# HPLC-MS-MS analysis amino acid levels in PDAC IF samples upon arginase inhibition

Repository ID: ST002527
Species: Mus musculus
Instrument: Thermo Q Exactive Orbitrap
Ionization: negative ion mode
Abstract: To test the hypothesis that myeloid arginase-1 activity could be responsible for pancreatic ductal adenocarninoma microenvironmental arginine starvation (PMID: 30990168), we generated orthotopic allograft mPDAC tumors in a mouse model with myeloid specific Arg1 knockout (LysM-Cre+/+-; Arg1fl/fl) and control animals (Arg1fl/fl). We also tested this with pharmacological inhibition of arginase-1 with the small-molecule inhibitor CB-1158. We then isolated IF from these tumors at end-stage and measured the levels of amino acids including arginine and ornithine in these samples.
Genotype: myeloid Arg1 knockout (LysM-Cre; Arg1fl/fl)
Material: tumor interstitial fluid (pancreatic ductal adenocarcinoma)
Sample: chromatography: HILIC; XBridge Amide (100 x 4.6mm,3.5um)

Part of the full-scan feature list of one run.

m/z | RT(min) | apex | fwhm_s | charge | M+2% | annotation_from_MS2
128.0354 | 10.47 | 1.1e6 | 12 | - | - | C5H6NO3-
89.0247 | 10.52 | 2.3e7 | 9 | - | - |
140.0120 | 10.52 | 3.2e6 | 40 | - | - |
96.9695 | 10.52 | 2.1e6 | 10 | - | - |
88.0407 | 10.52 | 1.7e6 | 34 | - | - |
103.0400 | 10.52 | 1.2e6 | 18 | - | - |
60.0171 | 10.59 | 2.3e6 | 6 | - | - |
98.9718 | 10.59 | 6.6e5 | 13 | - | - |
133.0143 | 10.64 | 5.3e6 | 111 | 1 | 1 |
103.0400 | 10.72 | 1.1e6 | 49 | - | - |
61.9883 | 10.75 | 2.1e6 | 15 | - | - |
114.0561 | 10.80 | 7.1e5 | 9 | - | - |
96.9696 | 10.85 | 2.3e6 | 53 | - | - |
242.0799 | 10.85 | 1.7e6 | 62 | - | - |
168.0432 | 10.85 | 8.3e5 | 64 | - | - |
89.0247 | 10.90 | 2.6e7 | 30 | 1 | - |
124.0074 | 10.90 | 3.0e6 | 8 | 1 | 3 |
128.0354 | 10.90 | 1.5e6 | 30 | - | - | C5H6NO3-
117.0194 | 10.90 | 1.1e6 | 11 | 1 | - |
129.0194 | 10.90 | 9.2e5 | 111 | 1 | - |
215.0328 | 10.90 | 7.5e5 | 8 | - | - |
151.0262 | 10.90 | 6.8e5 | 8 | 1 | - |
60.0171 | 10.92 | 2.5e6 | 29 | 1 | - |
61.0180 | 10.92 | 2.0e6 | 57 | - | - |
65.0145 | 10.92 | 1.3e6 | 89 | - | - |
114.0561 | 10.92 | 8.5e5 | 9 | - | - |
137.1046 | 10.92 | 6.4e5 | 18 | - | - |
116.0717 | 10.95 | 1.8e6 | 116 | - | - | C5H10NO2-
74.0249 | 10.95 | 7.0e5 | 35 | - | - |
88.0407 | 11.00 | 1.7e6 | 9 | - | - |
89.0247 | 11.10 | 2.2e7 | 14 | - | - |
124.0074 | 11.10 | 9.1e5 | 4 | - | - |
61.9883 | 11.15 | 2.1e6 | 26 | - | - |
88.0407 | 11.15 | 1.6e6 | 11 | 1 | - |
124.0074 | 11.15 | 1.4e6 | 5 | - | - |
128.0354 | 11.15 | 1.3e6 | 63 | - | - | C5H6NO3-
98.9718 | 11.15 | 6.7e5 | 18 | - | - |
137.1046 | 11.15 | 5.9e5 | 14 | - | - |
88.0407 | 11.25 | 1.4e6 | 11 | 1 | - |
137.1046 | 11.36 | 5.8e5 | 15 | - | - |
